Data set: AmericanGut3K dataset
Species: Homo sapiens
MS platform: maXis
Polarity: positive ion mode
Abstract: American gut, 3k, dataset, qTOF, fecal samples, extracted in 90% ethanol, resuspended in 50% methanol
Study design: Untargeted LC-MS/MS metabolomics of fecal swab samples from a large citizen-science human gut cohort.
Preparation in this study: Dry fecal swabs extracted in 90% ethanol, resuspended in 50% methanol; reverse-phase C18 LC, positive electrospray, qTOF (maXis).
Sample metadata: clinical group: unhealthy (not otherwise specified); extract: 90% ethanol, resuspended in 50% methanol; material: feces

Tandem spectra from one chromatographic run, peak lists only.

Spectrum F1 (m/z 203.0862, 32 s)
```
[86.1018]=0.30
[131.9444]=0.25
[135.0627]=0.22
[138.0370]=0.22
[158.0543]=0.18
[160.1129]=0.31
[162.0817]=0.25
[171.0261]=0.24
[171.0631]=1.00
[172.0480]=0.38
[177.0182]=0.27
[186.9998]=0.26
[190.0543]=0.34
[193.0444]=0.34
```

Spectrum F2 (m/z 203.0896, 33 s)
```
[82.0497]=0.03
[113.0198]=0.04
[125.0048]=0.05
[127.0749]=0.03
[132.9652]=0.04
[158.1151]=0.05
[159.0833]=0.06
[171.0655]=0.23
[172.0625]=0.03
[176.0242]=0.03
[178.9961]=0.03
[180.9748]=0.03
[184.1012]=0.03
[186.1123]=0.03
[195.1189]=0.04
[198.0035]=0.05
[203.0897]=1.00
```

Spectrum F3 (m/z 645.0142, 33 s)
```
[252.8993]=0.92
[299.1055]=0.65
[310.1104]=0.68
[392.8148]=0.51
[401.3973]=0.70
[416.9937]=0.78
[444.9695]=0.65
[479.8680]=0.57
[498.7946]=0.51
[513.0505]=0.57
[513.1378]=0.70
[513.9998]=0.54
[527.9893]=0.49
[562.0842]=0.86
[579.9494]=1.00
[603.0317]=0.49
[603.3088]=0.68
```

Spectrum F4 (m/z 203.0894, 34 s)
```
[100.1103]=0.05
[115.0358]=0.06
[130.0362]=0.04
[143.9773]=0.09
[144.0667]=0.08
[147.0692]=0.05
[148.9505]=0.07
[155.9739]=0.07
[158.0935]=0.03
[159.0962]=0.03
[171.0638]=0.39
[174.1798]=0.05
[174.9878]=0.04
[184.1519]=0.05
[186.0945]=0.04
[187.0972]=0.05
[203.0893]=1.00
```

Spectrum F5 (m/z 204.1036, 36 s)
```
[100.1212]=0.04
[141.0619]=0.04
[170.9930]=0.03
[171.0616]=0.28
[172.0698]=0.03
[176.9873]=0.03
[178.9705]=0.04
[186.0770]=0.04
[187.1438]=0.03
[204.1006]=1.00
```

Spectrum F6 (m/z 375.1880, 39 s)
```
[182.1119]=0.07
[189.0063]=0.07
[191.0591]=0.06
[199.0323]=0.08
[249.1263]=0.06
[255.0623]=0.08
[271.8953]=0.10
[294.9531]=0.08
[320.8062]=0.11
[321.8788]=0.09
[323.0202]=0.08
[335.1730]=0.06
[335.8382]=0.07
[342.0054]=0.10
[345.0085]=0.07
[357.1821]=0.09
[359.1559]=0.06
[365.1412]=0.05
[373.2083]=0.09
[375.1926]=1.00
```

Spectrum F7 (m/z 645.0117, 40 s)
```
[310.9492]=0.31
[329.0769]=0.54
[344.7714]=0.40
[349.1276]=0.37
[392.0653]=0.35
[481.0441]=0.44
[504.7224]=0.44
[526.9233]=0.38
[539.0142]=0.31
[542.0022]=0.42
[549.0599]=0.38
[565.9278]=0.37
[622.0153]=0.46
[623.9438]=0.35
[641.5048]=1.00
[645.0112]=0.71
```

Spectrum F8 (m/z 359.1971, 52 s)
```
[115.0486]=0.09
[139.1173]=0.08
[169.0811]=0.05
[177.9900]=0.05
[210.0714]=0.10
[230.0890]=0.07
[236.1028]=0.08
[237.1190]=0.05
[253.1342]=0.09
[254.1394]=0.05
[262.1280]=0.08
[281.1316]=0.06
[282.1518]=0.06
[302.8147]=0.08
[313.0819]=0.04
[320.8875]=0.06
[323.1781]=0.08
[325.1815]=0.05
[330.1297]=0.05
[334.9494]=0.05
[337.7821]=0.04
[341.1835]=0.05
[357.4212]=0.04
[359.1972]=1.00
```

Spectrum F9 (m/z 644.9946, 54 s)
```
[197.0715]=0.53
[274.0609]=1.00
[274.9335]=0.40
[336.8656]=0.40
[443.8799]=0.51
[469.9603]=0.43
[474.8596]=0.57
[498.7930]=0.36
[501.9247]=0.36
[506.1221]=0.45
[511.5448]=0.62
[560.0387]=0.45
[563.0096]=0.43
[571.1058]=0.47
[603.0322]=0.36
[603.9509]=0.34
[615.9913]=0.51
[619.0204]=0.38
[636.1579]=0.51
[642.4942]=0.45
```

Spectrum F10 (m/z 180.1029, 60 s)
```
[80.0527]=0.08
[108.0755]=0.07
[122.0657]=0.06
[122.0934]=0.05
[124.0565]=0.08
[133.1005]=0.07
[134.9750]=0.09
[138.0714]=0.06
[139.1127]=0.09
[141.0685]=0.09
[147.0679]=0.19
[148.0707]=0.06
[152.0490]=0.06
[159.0643]=0.13
[160.0778]=0.11
[161.0490]=0.06
[171.0984]=0.13
[174.0555]=0.05
[180.1015]=1.00
```

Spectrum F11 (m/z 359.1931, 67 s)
```
[115.9553]=0.04
[142.0887]=0.06
[156.1420]=0.04
[158.0591]=0.04
[165.0733]=0.03
[168.0801]=0.04
[169.1064]=0.03
[172.0755]=0.03
[173.0843]=0.08
[185.0825]=0.03
[198.0958]=0.04
[223.0958]=0.04
[230.1002]=0.04
[233.0764]=0.03
[242.1169]=0.04
[253.1322]=0.16
[257.1266]=0.05
[268.1317]=0.03
[273.1311]=0.02
[278.1297]=0.03
[285.0701]=0.07
[293.9318]=0.04
[308.8765]=0.04
[311.9434]=0.03
[314.0404]=0.03
[323.1762]=0.10
[324.1770]=0.02
[329.4027]=0.07
[341.1944]=0.13
[343.0565]=0.05
[359.1972]=1.00
```

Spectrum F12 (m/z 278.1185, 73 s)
```
[130.0666]=0.57
[137.0651]=0.42
[145.0141]=0.30
[153.1279]=0.48
[155.0522]=0.30
[160.0113]=0.70
[180.0988]=0.37
[198.1323]=0.52
[204.1019]=0.42
[205.0402]=0.42
[207.0489]=0.40
[210.9526]=0.30
[221.0896]=0.35
[233.1323]=0.27
[252.9778]=0.53
[259.1106]=1.00
[260.1201]=0.58
[278.1224]=0.58
```

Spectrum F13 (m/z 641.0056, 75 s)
```
[83.0496]=0.21
[175.0314]=0.14
[294.8985]=0.14
[309.9480]=0.12
[312.8332]=0.15
[331.9559]=0.12
[332.9664]=0.11
[341.7959]=0.15
[379.9965]=0.17
[415.9790]=0.09
[420.3656]=0.10
[441.7575]=0.11
[461.1327]=0.09
[461.4400]=0.12
[464.1099]=0.27
[501.1570]=0.09
[501.9882]=0.19
[555.9996]=0.15
[579.0374]=0.12
[581.7596]=0.09
[582.0256]=0.13
[602.0115]=0.16
[609.1309]=0.17
[637.9663]=0.11
[639.1868]=0.13
[640.9984]=1.00
```

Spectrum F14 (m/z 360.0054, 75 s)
```
[117.0527]=0.61
[122.0915]=0.56
[136.0758]=0.41
[142.0878]=0.39
[151.9798]=0.71
[163.1491]=0.54
[172.0758]=1.00
[174.0849]=0.44
[194.0895]=0.78
[201.9033]=0.44
[210.0899]=0.63
[213.1214]=0.54
[253.1233]=0.41
[263.9603]=0.71
[278.8553]=0.68
[279.0786]=0.76
[283.9420]=0.61
[296.1524]=0.49
[296.8810]=0.56
[298.1508]=0.49
[299.0346]=0.41
[307.1310]=0.46
[312.9897]=0.59
[333.0081]=0.51
[339.2033]=0.73
[340.9505]=0.73
[341.8838]=0.56
[342.1841]=0.44
[356.9188]=0.51
```

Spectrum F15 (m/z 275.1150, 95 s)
```
[84.9580]=0.08
[110.0606]=0.05
[127.0519]=0.06
[139.1167]=0.08
[191.0892]=0.08
[193.0464]=0.07
[200.1079]=0.05
[208.9431]=0.07
[232.0739]=0.10
[240.9896]=0.08
[247.9796]=0.09
[253.0118]=0.09
[259.1110]=0.21
[267.0487]=0.08
[268.9448]=0.07
[275.1136]=1.00
```

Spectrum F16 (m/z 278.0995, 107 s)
```
[171.1327]=0.12
[171.8875]=0.10
[187.0203]=0.10
[198.0557]=0.11
[198.1279]=0.08
[218.1097]=0.13
[219.0560]=0.07
[219.1045]=0.07
[221.0378]=0.22
[233.0485]=0.11
[233.0676]=0.10
[258.1811]=0.09
[259.1162]=0.64
[260.1183]=0.09
[275.1039]=0.11
[276.0499]=0.10
[276.1115]=1.00
```

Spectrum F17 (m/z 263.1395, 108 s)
```
[261.1323]=1.00
[263.1375]=0.27
```

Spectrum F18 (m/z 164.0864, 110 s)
```
[80.9456]=0.64
[119.0603]=0.38
[132.0415]=0.64
[136.1056]=0.40
[139.9825]=0.86
[145.0484]=0.38
[146.0608]=1.00
```

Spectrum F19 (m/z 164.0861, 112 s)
```
[96.0731]=0.08
[113.9621]=0.07
[117.9646]=0.06
[131.0475]=0.08
[139.9834]=0.12
[145.9295]=0.06
[146.0591]=0.11
[158.0578]=0.04
[164.0886]=1.00
```

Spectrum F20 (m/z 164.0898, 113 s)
```
[96.0805]=0.03
[129.0685]=0.07
[133.0835]=0.06
[138.0497]=0.05
[142.9707]=0.05
[162.1073]=0.06
[164.0867]=1.00
```

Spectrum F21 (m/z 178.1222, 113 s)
```
[119.0497]=0.32
[122.0938]=0.07
[131.0035]=0.05
[146.0607]=0.07
[152.0330]=0.09
[160.0756]=0.14
[169.0816]=0.09
[174.0503]=0.12
[178.1249]=1.00
```

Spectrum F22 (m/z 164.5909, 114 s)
```
[83.0514]=0.23
[113.0693]=0.32
[117.0484]=0.48
[118.0671]=0.45
[124.0721]=0.35
[130.0669]=0.24
[134.0994]=0.29
[136.9488]=0.24
[144.9044]=0.34
[146.0605]=1.00
[147.0615]=0.22
[155.9711]=0.21
[158.0620]=0.35
```

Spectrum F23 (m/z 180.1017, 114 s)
```
[97.9795]=0.08
[107.0531]=0.09
[110.0950]=0.06
[113.9622]=0.09
[120.0532]=0.06
[123.0479]=0.04
[127.9778]=0.07
[133.0653]=0.05
[139.9721]=0.06
[140.0504]=0.04
[143.0715]=0.08
[149.1052]=0.04
[152.0474]=0.07
[155.9716]=0.08
[162.0527]=0.10
[162.0960]=0.07
[171.0956]=1.00
[176.0692]=0.07
[180.1037]=0.57
```

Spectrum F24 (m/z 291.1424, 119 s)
```
[88.9900]=0.05
[116.0569]=0.03
[116.0748]=0.05
[123.0415]=0.04
[186.0940]=0.05
[201.1423]=0.05
[226.1150]=0.03
[229.1035]=0.03
[231.0826]=0.06
[246.9239]=0.04
[254.1097]=0.03
[257.1043]=0.05
[259.0307]=0.05
[259.1148]=0.26
[260.1188]=0.03
[261.1199]=0.03
[261.2256]=0.04
[263.0212]=0.03
[264.0841]=0.03
[267.8787]=0.03
[273.0098]=0.05
[291.1395]=1.00
```

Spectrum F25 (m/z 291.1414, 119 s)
```
[103.1101]=0.04
[114.0533]=0.05
[116.0687]=0.03
[133.9695]=0.03
[152.0407]=0.04
[152.1043]=0.03
[184.1432]=0.06
[212.0891]=0.04
[246.0280]=0.04
[251.9545]=0.06
[259.1156]=0.35
[260.1197]=0.10
[263.0858]=0.06
[267.0147]=0.03
[267.9863]=0.04
[272.0895]=0.03
[275.9865]=0.06
[291.1424]=1.00
```

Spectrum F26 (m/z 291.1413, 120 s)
```
[85.0997]=0.06
[96.0421]=0.06
[115.9486]=0.06
[133.0899]=0.05
[134.0345]=0.07
[148.0720]=0.05
[157.0474]=0.05
[178.9626]=0.09
[184.0659]=0.08
[192.0253]=0.04
[246.9065]=0.07
[249.9525]=0.06
[250.1038]=0.05
[255.1732]=0.08
[259.1177]=0.75
[261.1250]=0.06
[273.1324]=0.07
[287.8976]=0.05
[291.1399]=1.00
```

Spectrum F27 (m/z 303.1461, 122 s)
```
[99.0422]=0.05
[121.0734]=0.05
[129.0698]=0.05
[132.0999]=0.05
[171.9615]=0.06
[186.0666]=0.06
[186.1047]=0.06
[187.0824]=0.04
[198.8802]=0.06
[200.8740]=0.07
[220.9535]=0.06
[226.9893]=0.06
[240.0333]=0.08
[241.0853]=0.06
[241.1166]=0.06
[263.0280]=0.06
[263.9137]=0.05
[275.0826]=0.07
[280.9948]=0.05
[301.1552]=0.06
[303.1439]=1.00
```

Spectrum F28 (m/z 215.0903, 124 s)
```
[112.0428]=0.11
[139.0751]=0.06
[147.0728]=0.05
[151.9378]=0.06
[152.9550]=0.06
[155.1090]=0.06
[198.1173]=0.08
[208.9265]=0.08
[215.0896]=1.00
```

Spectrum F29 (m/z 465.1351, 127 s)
```
[101.9744]=0.07
[140.0437]=0.16
[147.0811]=0.12
[161.1339]=0.09
[165.0918]=0.08
[166.9665]=0.09
[188.0722]=0.08
[211.0882]=0.06
[211.1234]=0.10
[234.0896]=0.07
[239.0782]=0.09
[243.1150]=0.10
[247.9789]=0.07
[281.0413]=0.11
[283.1143]=0.06
[302.0941]=0.08
[314.8119]=0.05
[319.2151]=0.07
[328.8081]=0.07
[346.2657]=0.10
[357.0749]=0.08
[407.1205]=0.08
[407.2009]=0.13
[421.1862]=0.07
[422.2191]=0.07
[426.1737]=0.07
[431.2304]=0.08
[433.0646]=0.07
[445.1977]=0.09
[456.1554]=0.06
[465.1395]=1.00
```

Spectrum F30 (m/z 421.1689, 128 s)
```
[85.0261]=0.08
[123.0120]=0.10
[152.8898]=0.09
[155.0849]=0.09
[164.0617]=0.09
[171.0802]=0.07
[174.9827]=0.09
[181.0915]=0.11
[186.0529]=0.08
[199.1085]=0.09
[204.0288]=0.11
[207.0722]=0.08
[209.1333]=0.07
[215.0671]=0.07
[221.1328]=0.06
[223.0321]=0.12
[245.9367]=0.06
[262.2326]=0.10
[266.1017]=0.09
[282.9302]=0.08
[284.1744]=0.07
[296.1931]=0.07
[322.3287]=0.08
[323.1931]=0.09
[328.2029]=0.08
[337.0072]=0.08
[346.1264]=0.07
[346.8239]=0.10
[362.1206]=0.17
[375.2095]=0.07
[391.1146]=0.07
[402.2026]=0.06
[418.3896]=0.10
[419.0993]=0.08
[419.1790]=0.08
[421.1696]=1.00
```

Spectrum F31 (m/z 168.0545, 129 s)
```
[84.9565]=0.10
[85.9649]=0.03
[100.9875]=0.02
[104.0297]=0.03
[109.0656]=0.02
[121.0786]=0.02
[123.0950]=0.02
[125.0250]=0.03
[126.0414]=0.18
[128.0257]=0.03
[137.0140]=0.02
[138.0762]=0.04
[139.0533]=0.10
[144.0336]=0.04
[146.0379]=0.04
[147.0321]=0.03
[148.0568]=0.08
[151.1150]=0.03
[160.0535]=0.03
[162.9837]=0.02
[163.0292]=0.02
[166.0186]=0.02
[168.0547]=1.00
```

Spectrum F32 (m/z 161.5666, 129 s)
```
[102.9467]=0.13
[113.0365]=0.17
[116.9657]=0.12
[126.0425]=0.54
[133.0171]=0.17
[135.0499]=0.15
[137.9902]=0.16
[139.0127]=0.11
[139.0518]=1.00
[143.0891]=0.13
[145.0298]=0.12
[145.1057]=0.09
[148.0550]=0.55
[150.0574]=0.12
[159.9702]=0.12
```

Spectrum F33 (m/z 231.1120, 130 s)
```
[102.0525]=0.04
[117.0583]=0.06
[119.0706]=0.07
[130.0664]=0.15
[143.0725]=0.10
[144.0826]=0.05
[146.0616]=0.07
[147.0642]=0.04
[154.0619]=0.04
[158.0972]=1.00
[159.1000]=0.13
[160.0003]=0.03
[168.0875]=0.11
[170.0242]=0.09
[172.0764]=0.04
[185.1108]=0.15
[188.0749]=0.11
[189.9552]=0.05
[195.0246]=0.07
[207.0271]=0.05
[208.9511]=0.04
[214.0901]=0.35
[231.1143]=0.51
```

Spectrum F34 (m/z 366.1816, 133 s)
```
[347.1681]=1.00
[348.1720]=0.15
[349.1752]=0.05
[366.1802]=0.43
```

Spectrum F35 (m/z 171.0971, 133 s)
```
[79.0557]=0.01
[82.0660]=0.01
[83.0721]=0.01
[95.0711]=0.01
[110.0586]=0.01
[115.0523]=0.03
[126.0902]=0.01
[130.0065]=0.01
[134.0959]=0.01
[136.0738]=0.01
[136.1091]=0.01
[146.0605]=0.02
[148.0235]=0.01
[150.0680]=0.01
[152.1078]=0.01
[158.0613]=0.02
[159.0664]=0.01
[160.0761]=0.03
[171.0971]=1.00
```

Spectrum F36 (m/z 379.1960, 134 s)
```
[164.8655]=0.05
[166.9031]=0.04
[184.9650]=0.06
[185.0783]=0.04
[188.1094]=0.03
[189.7896]=0.05
[195.1379]=0.04
[196.1304]=0.04
[204.0665]=0.03
[239.1534]=0.04
[245.0696]=0.04
[247.0730]=0.03
[256.0686]=0.04
[261.1584]=0.04
[264.1027]=0.05
[283.1319]=0.06
[295.0589]=0.06
[299.1406]=0.05
[303.1477]=0.07
[307.1514]=0.04
[316.1380]=0.05
[331.2223]=0.05
[332.8343]=0.03
[335.1727]=0.03
[337.9925]=0.08
[342.1405]=0.04
[353.1830]=0.05
[354.8406]=0.03
[360.0837]=0.03
[360.9995]=0.06
[361.1541]=0.48
[362.1752]=0.09
[370.8358]=0.06
[377.1430]=0.10
[379.1931]=1.00
```

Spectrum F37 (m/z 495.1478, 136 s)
```
[127.0785]=0.07
[135.9571]=0.05
[188.0311]=0.06
[197.0783]=0.04
[199.1023]=0.03
[200.1062]=0.04
[201.1083]=0.07
[230.1126]=0.07
[237.0620]=0.04
[242.1142]=0.05
[254.0490]=0.05
[298.1844]=0.06
[307.0216]=0.05
[317.9899]=0.06
[323.9702]=0.08
[324.8653]=0.06
[341.1885]=0.04
[344.6898]=0.05
[359.0680]=0.05
[362.0392]=0.04
[375.2029]=0.05
[379.1796]=0.04
[405.0123]=0.04
[412.0880]=0.05
[414.1847]=0.03
[416.9271]=0.04
[419.1497]=0.04
[432.1504]=0.04
[435.1806]=0.06
[446.4291]=0.06
[456.8947]=0.05
[465.1282]=0.03
[493.1165]=0.06
[493.1698]=0.03
[493.2216]=0.09
[495.1485]=1.00
```

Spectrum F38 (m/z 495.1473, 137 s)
```
[142.9354]=0.05
[184.1100]=0.04
[193.0449]=0.04
[195.0554]=0.05
[196.9981]=0.04
[215.0765]=0.08
[217.0246]=0.06
[221.0744]=0.05
[230.8590]=0.05
[251.1995]=0.05
[254.1003]=0.08
[257.1204]=0.05
[264.0504]=0.05
[282.0948]=0.07
[284.0747]=0.09
[305.0880]=0.06
[335.9422]=0.05
[339.1547]=0.05
[341.1901]=0.04
[346.7846]=0.04
[348.0409]=0.04
[357.1920]=0.05
[373.0533]=0.10
[375.1931]=0.24
[376.2002]=0.04
[383.2326]=0.04
[395.1873]=0.06
[422.1889]=0.05
[423.9420]=0.05
[435.9074]=0.06
[437.2473]=0.06
[437.3870]=0.06
[476.1936]=0.05
[493.1655]=0.06
[493.2603]=0.08
[495.1461]=1.00
```

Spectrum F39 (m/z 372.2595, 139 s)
```
[89.0580]=0.08
[103.0753]=0.10
[133.0878]=0.09
[147.0632]=0.12
[149.0335]=0.09
[157.0428]=0.08
[161.0418]=0.10
[183.0791]=0.07
[185.9534]=0.07
[190.0716]=0.07
[193.0716]=0.08
[200.0619]=0.11
[221.1527]=0.11
[225.1255]=0.10
[243.0592]=0.11
[247.1331]=0.10
[254.0850]=0.09
[266.1884]=0.06
[269.0979]=0.06
[294.8623]=0.09
[326.1746]=0.08
[327.2023]=1.00
[328.2119]=0.18
[329.2125]=0.13
[337.1465]=0.33
[337.7367]=0.08
[339.0108]=0.10
[349.0083]=0.07
[349.1478]=0.09
[349.2439]=0.08
[352.2239]=0.08
[353.9568]=0.08
[354.2177]=0.08
[355.1630]=0.07
[370.3224]=0.07
[372.2546]=0.61
```

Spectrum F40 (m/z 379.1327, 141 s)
```
[99.0434]=0.06
[118.0871]=0.03
[162.0894]=0.03
[170.8792]=0.03
[176.0290]=0.06
[179.0350]=0.03
[189.0450]=0.08
[203.0611]=0.03
[206.1501]=0.03
[207.0551]=0.05
[218.1240]=0.03
[221.0675]=0.03
[226.0671]=0.03
[229.0730]=0.04
[233.0676]=0.05
[257.0643]=0.03
[260.0646]=0.03
[265.0924]=0.05
[277.0905]=0.03
[295.9888]=0.03
[319.1342]=0.21
[321.1255]=0.10
[354.1153]=0.03
[361.2351]=0.04
[364.1834]=0.03
[377.0979]=0.08
[377.1427]=0.93
[379.1338]=1.00
```
